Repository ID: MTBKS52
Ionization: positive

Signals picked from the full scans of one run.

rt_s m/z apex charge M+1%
1066 604.578 1.4e2 - -
1066 1088.331 1.4e2 1 68
1066 644.597 1.3e2 - -
1066 616.566 1.2e2 - -
1066 563.522 1.0e2 - -
1066 606.582 1.7e2 - -
1066 596.602 1.5e2 - -
1066 582.577 1.4e2 - -
1066 633.600 1.3e2 - -
1066 678.669 1.2e2 - -
1066 661.636 1.1e2 - -
1066 688.664 1.1e2 - -
1066 540.539 1.1e2 - -
1066 672.641 1.0e2 - -
1066 631.594 9.7e1 - -
1067 649.639 1.2e2 - -
1067 605.564 1.1e2 - -
1067 1075.311 9.7e1 - -
1067 564.541 1.5e2 - -
1067 675.650 1.1e2 - -
1068 146.982 2.6e2 - -
1068 103.957 1.8e2 - -
1069 149.955 5.4e2 - -
1069 297.884 3.5e2 - -
1069 151.954 3.3e2 - -
1069 102.032 3.0e2 - -
1069 144.985 2.0e2 - -
1069 190.983 1.3e2 - -
1069 105.963 1.0e2 - -
1069 303.883 3.6e2 - -
1069 115.968 1.6e2 - -
1069 260.880 9.6e1 - -
1070 223.995 1.3e2 - -
1070 128.953 3.0e2 - -
1070 258.886 2.8e2 - -
1070 172.975 1.7e2 - -
1070 408.789 1.5e2 - -
1071 110.018 3.8e2 - -
1072 154.992 2.9e2 - -
1073 111.982 1.6e2 - -
1074 172.961 3.6e2 - -
1074 131.932 2.9e2 - -
1074 294.865 1.3e2 - -
1074 174.956 1.2e2 - -
1074 133.932 1.0e2 - -
1075 158.963 5.8e2 - -
1075 130.968 3.2e2 - -
1075 275.890 1.7e2 - -
1076 287.892 2.7e2 - -
1076 141.958 9.3e2 - -
1076 258.890 3.0e2 - -
1076 246.867 2.5e2 - -
1076 139.972 1.3e2 - -
1076 159.972 1.0e2 - -
1078 113.961 8.0e2 - -
1078 147.972 1.0e2 - -
1079 234.950 1.5e2 - -
1080 193.922 1.1e2 - -
1082 111.975 1.2e2 - -
1084 246.868 1.5e2 - -
